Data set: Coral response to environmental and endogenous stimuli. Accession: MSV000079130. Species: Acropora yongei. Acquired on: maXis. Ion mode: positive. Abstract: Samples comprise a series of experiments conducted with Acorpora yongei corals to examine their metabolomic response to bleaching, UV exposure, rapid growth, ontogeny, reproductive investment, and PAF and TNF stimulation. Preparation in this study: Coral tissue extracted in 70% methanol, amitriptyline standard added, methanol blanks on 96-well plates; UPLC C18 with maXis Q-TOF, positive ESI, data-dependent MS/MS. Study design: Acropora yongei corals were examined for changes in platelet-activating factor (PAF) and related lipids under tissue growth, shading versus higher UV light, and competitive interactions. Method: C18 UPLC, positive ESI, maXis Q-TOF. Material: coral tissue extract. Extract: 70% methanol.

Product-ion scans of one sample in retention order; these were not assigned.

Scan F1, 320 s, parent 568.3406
strong (>30%): 443.2512 442.2431 132.1019
medium (5-30%): 509.1650 495.1266 400.1478 381.1001 379.0787 376.8578 178.1242 173.0321 118.0740 105.1141 104.1077

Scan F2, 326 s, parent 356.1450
strong (>30%): 311.0701 293.0540 276.1284 275.1227 228.0588 219.0513 194.0950 156.0380 131.0014
medium (5-30%): 356.1458 203.0989 195.1057 182.0376 161.1334

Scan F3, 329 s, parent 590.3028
strong (>30%): 468.2634 405.2987
medium (5-30%): 418.2952 406.3041 387.2892 375.2809 349.2705 332.2764 331.2649 289.2151 184.0737 179.1446 173.0166 167.9986

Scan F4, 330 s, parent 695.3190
strong (>30%): 695.3228
medium (5-30%): 548.7977 536.1530 511.8144 484.2455 414.9569 396.8947 395.2154 327.9940 238.0819 199.1692 183.0964 148.1174 107.9613

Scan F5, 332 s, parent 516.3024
strong (>30%): 184.0754
medium (5-30%): 351.2522 259.2064 199.1467 175.1495 162.1323 151.1140 149.1334 147.1154 142.0813 133.1038 125.0025 120.0896 105.0694

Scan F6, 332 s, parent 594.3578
strong (>30%): 469.2686 468.2589 293.1393 132.1032
medium (5-30%): 594.3595 515.3683 473.2377 470.2844 406.3091 351.2167 346.1855 306.1528 297.1258 221.0718

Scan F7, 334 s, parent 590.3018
strong (>30%): 504.2803 503.2757 418.2961 406.3014 405.2993 387.2876 331.2652 184.0748
medium (5-30%): 588.3643 486.2695 485.2624 260.0518 173.0216 104.1068

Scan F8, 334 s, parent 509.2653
strong (>30%): 509.2706
medium (5-30%): 450.3376 219.0169 213.0498 173.0741 156.0339
weak (<5%): 332.3547 311.1460 299.1631 293.1901 237.1122 209.0945 195.1339 147.1172

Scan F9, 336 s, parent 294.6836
strong (>30%): 184.0737 179.1451 104.1066
medium (5-30%): 278.9362 235.0939 220.1818 214.0560 208.1258 203.1544 196.9367 156.0339 137.1338 109.0246 101.9451

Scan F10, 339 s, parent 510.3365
strong (>30%): 510.3354 449.2149 385.6555 361.1203 357.8715 309.1903 277.1874 264.1345 215.1902 178.1110 177.1667 159.1217 157.0698 133.1041

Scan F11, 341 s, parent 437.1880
strong (>30%): 434.2581 406.1700 395.1004 349.1905 349.1161 303.1196 238.0786 226.0858 216.9954 194.9089 193.0838 191.1100 185.1443 95.0857

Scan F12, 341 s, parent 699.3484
strong (>30%): 699.3535
medium (5-30%): 665.4783 538.3067 437.1951 377.2678 372.6665 358.1626 285.2201 239.1330
weak (<5%): 453.1718 358.6707 357.2055 249.8841 161.1364

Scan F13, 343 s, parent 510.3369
strong (>30%): 510.3423 257.1895 229.1965 135.1208 104.1077
medium (5-30%): 302.0721 173.1317 145.1002 133.1037 132.1015 123.0452 117.0692 105.1122 105.0713

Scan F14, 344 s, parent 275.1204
strong (>30%): 156.0357 152.9518 149.0159 131.0009
medium (5-30%): 261.9300 241.0741 189.0904 174.1020 166.0644 135.0421 121.0707 111.0203 109.0256 98.9928

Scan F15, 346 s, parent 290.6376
strong (>30%): 240.1022 184.0721 162.9475 136.9358 125.0013 104.1087
medium (5-30%): 252.0973 243.0077 217.0949 195.0728 163.9527 158.0365 131.0023 119.0852

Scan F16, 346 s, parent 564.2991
strong (>30%): 505.2312 381.2397 359.2589 146.9816
medium (5-30%): 564.3063 506.2561 506.2244 477.1589 382.2456 360.2586 240.0971 171.1176 164.9952 145.1051

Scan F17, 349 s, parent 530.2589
strong (>30%): 351.2493 285.2434 276.1314 275.1242 257.1851
medium (5-30%): 530.2560 493.2808 450.2356 333.2408 277.1241 217.1931 211.2048 209.0090 194.1036

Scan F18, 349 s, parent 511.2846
strong (>30%): 259.2040 241.1985 215.1789 175.1487 173.1332 161.1328 149.1330 147.1193 145.1012 135.1164 133.1013 131.0848 119.0840 105.0680

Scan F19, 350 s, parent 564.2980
strong (>30%): 505.2300
medium (5-30%): 564.3039 507.2312 506.2365 359.1862 146.9821 104.1069
weak (<5%): 461.1997 460.9743 359.2596 335.9706 291.1421 208.1343 105.1059

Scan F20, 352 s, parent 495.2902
strong (>30%): 185.0791 184.0748 104.1062
medium (5-30%): 385.1711 334.2440 279.1590 277.1742 267.1152 243.0046 237.0724 199.1718 196.0803 180.1086 133.1041

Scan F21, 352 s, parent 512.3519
strong (>30%): 512.3572 132.1017 104.1062
medium (5-30%): 410.2712 301.9371 279.0460 251.2133 223.1091 218.8726 176.1562 163.1454 133.1043 119.0840 95.0876

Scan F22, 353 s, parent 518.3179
strong (>30%): 184.0742
medium (5-30%): 518.3210 457.2331 322.8706 311.2549 281.1310 258.1176 241.9572 232.0919 195.0993 124.9993 117.0642 109.1015 104.1071

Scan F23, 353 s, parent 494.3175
strong (>30%): 184.0744 104.1088
medium (5-30%): 476.3132 417.2352 374.2394 291.1458 259.2027 258.1106 249.0730 235.0971 201.0157 185.0734 160.0796 125.0022

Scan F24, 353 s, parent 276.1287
strong (>30%): 156.0370 149.0121 131.0026
medium (5-30%): 233.0384 219.0170 195.1033 166.0869 161.1314 158.9975 147.0318 119.0856 112.9904 105.0706 98.9753

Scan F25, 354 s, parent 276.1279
strong (>30%): 156.0375 131.0023
medium (5-30%): 217.0386 201.0044 191.0244 177.0145 158.9996 149.0125 147.0314 132.0069 110.9751 105.0706 95.0857 91.0550

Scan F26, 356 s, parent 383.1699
strong (>30%): 383.1740 302.1476 293.0548 228.0572 221.1194 191.0356 158.9934 156.0379 119.0838
medium (5-30%): 311.0653 245.0814 182.0313 146.0536 123.1136

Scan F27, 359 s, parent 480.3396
strong (>30%): 309.2404 184.0737 104.1068
medium (5-30%): 480.3398 409.1634 367.2043 251.1250 235.2086 173.0322 166.0618 157.0887 124.9983 104.1273 98.9874

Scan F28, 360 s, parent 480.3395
strong (>30%): 309.2391 184.0738 104.1067
medium (5-30%): 366.8685 309.9149 289.0508 278.1390 247.1199 245.1218 240.1340 219.1405 166.0668 149.1313 47.9713

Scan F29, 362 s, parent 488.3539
strong (>30%): 488.3574 104.1075
medium (5-30%): 427.2240 309.0294 285.0957 262.0653 245.0471 235.1123 226.9603 181.9669 167.1072 132.1008 129.0326 128.0399

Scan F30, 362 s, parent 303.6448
strong (>30%): 255.0014 240.1002 184.0754 181.0290 162.9460 125.0017 112.9919
medium (5-30%): 265.1061 223.0705 219.0647 215.0589 185.0773 175.0970 174.0468

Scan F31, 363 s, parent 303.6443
strong (>30%): 241.1110 240.0995 213.2407 212.2402 184.0748 181.0284 124.9992 112.9908 91.0532
medium (5-30%): 192.9633 181.9641 169.0164 168.0682 104.1076

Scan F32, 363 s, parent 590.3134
strong (>30%): 531.2515 407.2582 405.2993 386.2736 385.2740 146.9834
medium (5-30%): 532.2462 516.8007 409.2655 408.2535 387.2962 180.1432 119.0839 95.0856

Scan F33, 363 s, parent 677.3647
strong (>30%): 677.3661
medium (5-30%): 675.3627 655.7081 596.3065 590.3186 526.8019 491.2595 457.2562 451.1740 437.1282 351.2535 269.1388 247.1325 104.1126

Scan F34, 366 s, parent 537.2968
strong (>30%): 537.3021
medium (5-30%): 277.1376 104.1093
weak (<5%): 535.7560 375.2619 307.1220 293.1321 285.2132 269.1748 231.1559 219.1376 203.0551 173.1369 161.1338

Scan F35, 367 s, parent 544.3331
strong (>30%): 184.0742 104.1064
medium (5-30%): 544.3412 527.3325 526.3256 443.4841 413.3607 409.3969 258.1102 205.1905 185.0749 133.1018 125.0010 105.1121

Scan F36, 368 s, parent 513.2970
strong (>30%): 498.7606 495.2955 313.1117 302.9998 267.1935 243.2189 206.0296 193.1182 189.1672 171.0199 159.0339 149.1339 141.0914 132.9871

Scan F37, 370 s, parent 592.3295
strong (>30%): 592.3348 534.2566 533.2650 532.2531 387.2949 207.9969 146.9817 104.1059
medium (5-30%): 531.2515 483.2693 410.2701 409.2790 388.2937 173.0245

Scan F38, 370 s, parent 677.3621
strong (>30%): 677.3675
medium (5-30%): 631.1758 567.0690 516.3220 495.1716 445.2507 429.0898 405.1962 403.3755 365.1595 347.1965 345.2043 322.9245 251.0969

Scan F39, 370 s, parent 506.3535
strong (>30%): 184.0732 104.1073
medium (5-30%): 506.3536 488.3521 471.1661 409.2644 398.6569 359.2850 321.2315 314.8927 309.2091 253.1065 247.1798 124.9956

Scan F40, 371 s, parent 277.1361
strong (>30%): 166.0867 158.9921 149.0163 131.0015
medium (5-30%): 263.1006 259.9659 217.0335 203.9724 195.9160 191.0246 177.0079 156.0386 143.0675 94.0774

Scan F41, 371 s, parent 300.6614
strong (>30%): 234.1307 119.0879 104.1055
medium (5-30%): 284.2531 267.0569 164.0625 161.0961 159.0139 155.0586 149.0197 137.0175 133.1042 127.0510 116.0136

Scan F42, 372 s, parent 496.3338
strong (>30%): 184.0745
medium (5-30%): 390.0493 381.2055 364.2625 341.2003 334.0915 294.9957 230.9050 229.1905 223.1182 207.0994 173.0952 125.0009 123.1225

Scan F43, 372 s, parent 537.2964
strong (>30%): 537.3040
medium (5-30%): 535.3698 447.2645 441.0362 411.2436 407.2137 381.2678 351.2838 305.2141 303.2113 177.0847 125.0957 121.0730 104.1107

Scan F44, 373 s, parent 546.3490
strong (>30%): 184.0757
medium (5-30%): 510.7837 498.2764 425.4943 395.2113 393.8634 374.3013 332.0866 315.0975 292.1996 186.0787 185.0864 181.1277 107.0883

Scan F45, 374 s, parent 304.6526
strong (>30%): 282.8386 240.1000 210.9664 192.9580 187.0679 185.1133 185.0795 184.0740 136.9332 125.0005 123.0782 112.9906 109.1029 104.1060

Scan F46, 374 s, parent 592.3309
strong (>30%): 534.2681 533.2609 104.1071
medium (5-30%): 592.3387 575.4112 535.2572 507.2473 505.2015 488.2119 435.2537 189.9863 171.1186 152.0449 146.9826

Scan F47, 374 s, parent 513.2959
strong (>30%): 513.3008 104.1059
medium (5-30%): 478.3433 431.2439 346.0216 330.9086 329.7403 314.2781 313.2780 283.9576 265.1412 184.0750 140.9873 139.0750

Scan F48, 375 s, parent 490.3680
strong (>30%): 490.3705 132.1023 104.1066
medium (5-30%): 447.3313 321.1313 281.1042 253.1506 252.1491 242.9208 221.1130 178.1082 162.9223 105.1100
weak (<5%): 255.0953

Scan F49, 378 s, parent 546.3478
strong (>30%): 184.0745 104.1057
medium (5-30%): 489.3295 485.2699 399.9728 364.2812 335.2177 278.9163 267.2583 242.0128 205.1962 185.0866 175.1144 97.0676

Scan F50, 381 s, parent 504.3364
strong (>30%): 445.2689
medium (5-30%): 504.3402 446.2708 146.9822 104.1076
weak (<5%): 447.2739 445.5235 401.2483 384.6948 337.0845 312.1721 270.1652 147.9817 105.1098

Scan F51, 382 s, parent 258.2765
strong (>30%): 154.9420 136.9316 118.9216
medium (5-30%): 228.1462 216.9272 194.9743 179.9537 175.9585 172.9506 166.0567 162.9491 146.9540 131.0062 104.1081

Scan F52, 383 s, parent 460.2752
strong (>30%): 417.2366 176.9923
medium (5-30%): 451.2195 433.2089 418.2405 400.2382 399.2253 346.9590 337.2706 195.0043 177.9889 164.0089 145.9971 120.9671

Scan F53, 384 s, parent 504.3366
strong (>30%): 445.2667 104.1067
medium (5-30%): 504.3421 447.2881 446.2715 443.2363 415.2689 377.2292 342.1531 185.0809 125.0022 124.0749 106.0672 105.1101

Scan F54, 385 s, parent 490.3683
strong (>30%): 490.3725 132.1029 104.1070
medium (5-30%): 401.2977 105.1108
weak (<5%): 446.1371 443.3336 433.2093 431.2693 347.1853 314.1479 262.1847 261.1802 209.0774

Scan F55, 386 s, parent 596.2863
strong (>30%): 389.3056 207.9984
medium (5-30%): 535.2847 509.2753 467.1878 390.3035 369.2333 282.9795 184.0725 162.9783 146.9852 137.0594 127.0061 120.9664

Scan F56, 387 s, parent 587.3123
strong (>30%): 587.3158
medium (5-30%): 526.3136
weak (<5%): 494.2152 406.3116 380.0561 375.2219 370.8324 345.0673 319.1410 304.1648 293.9438 153.0527 143.0031 104.1066

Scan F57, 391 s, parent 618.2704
strong (>30%): 531.2397 513.2358 235.0000
medium (5-30%): 618.2654 532.2551 515.2641 514.2473 511.1884 439.9750 364.2434 353.2147 347.2371 251.0810 216.9843

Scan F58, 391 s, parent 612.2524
strong (>30%): 525.2300 507.2186
medium (5-30%): 526.2379 510.2214 508.2318 507.7206 479.3195 465.2534 433.3214 407.3260 371.2119 281.1344 265.1090 264.1281

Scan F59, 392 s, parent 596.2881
strong (>30%): 596.2921 535.2758 510.2708 509.2679 491.2459 389.3026 207.9977
medium (5-30%): 513.2916 505.2040 372.8969 371.2213 235.2099 149.1368 131.0866

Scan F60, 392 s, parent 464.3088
strong (>30%): 310.3110 293.3003 292.2975
medium (5-30%): 397.8940 394.2264 365.2200 318.2172 265.1089 211.0704 194.0429 181.0874 156.0389 123.0451 64.0572
